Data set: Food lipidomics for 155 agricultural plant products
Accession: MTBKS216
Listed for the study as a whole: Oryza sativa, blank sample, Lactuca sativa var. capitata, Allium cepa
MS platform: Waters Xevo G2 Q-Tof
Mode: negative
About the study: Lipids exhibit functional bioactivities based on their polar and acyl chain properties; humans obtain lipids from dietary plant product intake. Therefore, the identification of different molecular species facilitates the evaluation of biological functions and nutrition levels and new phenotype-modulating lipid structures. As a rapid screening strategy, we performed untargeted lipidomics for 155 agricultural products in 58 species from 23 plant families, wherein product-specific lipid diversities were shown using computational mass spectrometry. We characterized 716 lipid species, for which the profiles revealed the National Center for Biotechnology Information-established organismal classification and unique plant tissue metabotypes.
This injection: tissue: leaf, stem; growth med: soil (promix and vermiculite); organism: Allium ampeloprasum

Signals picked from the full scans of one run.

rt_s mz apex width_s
701 158.978 6.2e2 4
701 695.461 6.9e2 2
701 136.051 3.5e2 2
701 195.812 3.5e2 3
701 144.879 3.3e2 5
701 693.467 1.9e2 3
702 322.713 7.1e2 1
702 938.550 2.7e2 1
702 148.055 2.2e2 3
702 123.057 3.5e2 3
702 693.443 3.2e2 2
703 693.457 6.1e2 2
703 935.919 1.9e2 3
703 318.720 3.0e2 4
703 697.474 2.2e2 3
703 197.808 4.3e2 5
704 672.466 4.2e2 5
704 951.523 2.4e2 3
704 146.963 3.4e2 3
705 320.715 3.2e2 2
705 101.932 2.0e2 3
706 670.454 5.0e2 2
706 322.713 4.1e2 3
706 110.046 3.2e2 3
706 144.880 5.6e2 2
706 696.465 4.8e2 3
706 146.967 4.7e2 3
707 112.998 5.5e2 2
707 219.845 4.4e2 4
707 697.466 4.2e2 4
707 485.284 2.1e2 3
707 870.616 1.9e2 3
708 951.502 2.2e2 2
708 195.810 4.2e2 2
709 127.052 2.0e2 5
709 148.054 4.1e2 1
709 110.037 2.8e2 3
709 938.528 2.3e2 6
710 194.086 1.9e2 2
710 134.037 2.4e2 5
710 324.712 2.2e2 3
710 120.059 4.0e2 1
710 148.051 2.0e2 4
710 201.958 2.7e2 2
711 322.720 6.0e2 3
711 142.884 4.2e2 2
711 144.883 4.2e2 2
711 670.447 3.2e2 2
711 219.845 4.3e2 4
711 159.975 3.5e2 2
711 134.896 2.3e2 2
712 136.052 2.6e2 3
712 937.534 2.2e2 4
712 938.523 2.1e2 2
712 125.037 2.0e2 3
712 697.482 4.4e2 2
712 157.932 4.2e2 3
712 139.005 2.6e2 2
713 693.451 3.7e2 5
713 691.452 2.3e2 2
713 691.436 2.6e2 4
713 937.553 2.0e2 2
713 124.050 2.6e2 1
714 261.894 2.5e2 3
714 157.935 3.6e2 2
714 221.847 2.9e2 2
715 697.485 2.0e2 2
715 288.756 1.9e2 2
715 142.884 3.1e2 4
716 123.055 3.9e2 3
716 146.967 2.0e2 6
716 134.038 3.7e2 2
716 195.813 3.7e2 3
716 182.837 2.2e2 2
716 485.285 2.0e2 2
717 691.418 5.6e2 1
717 696.468 4.8e2 9
717 144.880 4.0e2 2
717 106.040 4.2e2 1
717 112.998 2.1e2 3
717 136.051 3.1e2 2
718 124.051 2.4e2 4
718 693.452 5.2e2 3
718 219.846 2.9e2 2
718 938.527 2.0e2 2
718 123.058 2.8e2 2
718 142.880 2.1e2 1
719 221.836 4.0e2 1
720 255.829 3.3e2 2
720 673.464 2.3e2 2
720 937.523 4.4e2 1
720 672.469 3.0e2 4
720 187.944 2.5e2 2
721 150.069 3.9e2 3
721 756.460 2.5e2 2
721 951.518 2.5e2 2
721 221.842 3.1e2 3
722 127.051 3.5e2 3
722 219.844 5.1e2 4
722 938.538 4.6e2 3
722 670.462 1.9e2 4
723 320.722 5.1e2 4
723 320.714 3.9e2 4
723 691.438 3.1e2 2
723 195.810 3.0e2 4
723 937.543 2.8e2 3
723 101.934 2.2e2 3
724 127.051 3.7e2 2
724 485.284 2.6e2 4
724 221.840 2.4e2 2
724 124.048 3.4e2 2
724 199.805 2.0e2 3
725 123.055 4.6e2 1
725 113.000 2.9e2 2
725 951.512 2.2e2 2
725 106.041 3.8e2 2
725 696.477 2.4e2 2
725 322.715 4.5e2 11
726 279.913 2.3e2 2
726 693.445 3.5e2 3
727 142.881 3.8e2 3
727 148.056 2.1e2 1
727 197.807 6.6e2 3
727 221.844 3.3e2 3
728 182.837 2.3e2 2
728 195.811 5.7e2 2
728 197.816 3.9e2 2
728 696.478 2.9e2 2
728 324.712 3.2e2 5
728 130.041 2.7e2 2
729 159.972 3.9e2 1
729 106.041 2.3e2 2
730 144.883 7.4e2 2
730 937.537 2.3e2 4
730 669.462 6.7e2 2
730 221.840 3.5e2 3
730 107.029 2.3e2 4
730 696.459 2.9e2 2
730 321.955 2.6e2 1
730 113.002 3.6e2 1
730 199.808 2.5e2 1
731 322.711 7.5e2 2
731 697.481 4.9e2 1
731 672.475 4.7e2 4
731 255.825 2.4e2 3
731 693.444 3.6e2 3
731 148.051 2.1e2 1
731 142.879 2.8e2 4
731 124.050 2.2e2 2
732 134.036 1.9e2 2
732 696.491 3.9e2 2
732 221.843 2.4e2 3
733 673.479 2.1e2 2
733 669.452 6.8e2 7
733 320.717 4.0e2 3
733 197.811 4.0e2 5
733 693.462 3.5e2 3
733 195.812 4.1e2 2
733 187.942 3.7e2 2
733 318.715 3.4e2 2
733 146.965 3.2e2 3
734 123.056 5.3e2 2
734 134.892 2.8e2 1
734 696.477 4.3e2 3
734 159.976 2.2e2 3
734 691.442 3.0e2 2
734 101.935 2.5e2 2
735 197.807 4.6e2 2
735 174.954 2.0e2 2
735 697.487 4.2e2 3
735 106.042 2.3e2 3
736 937.543 3.7e2 2
736 181.934 2.8e2 2
736 219.846 4.2e2 5
736 195.813 3.3e2 3
736 670.465 1.9e2 3
736 696.487 4.3e2 2
737 142.883 4.3e2 5
737 320.722 4.2e2 3
737 221.845 2.4e2 4
737 106.039 4.1e2 1
737 693.449 4.0e2 1
737 182.840 3.2e2 5
737 485.281 2.8e2 2
738 693.459 4.0e2 3
738 201.955 2.6e2 2
738 146.964 2.3e2 2
738 187.941 3.0e2 3
738 123.055 2.3e2 4
739 670.454 3.0e2 2
739 157.935 2.7e2 2
739 318.720 2.8e2 2
740 142.882 4.2e2 2
740 320.716 5.6e2 3
741 195.815 5.1e2 2
741 120.058 2.2e2 1
741 672.475 4.3e2 4
741 322.714 5.1e2 1
741 756.451 2.0e2 3
742 226.904 2.0e2 2
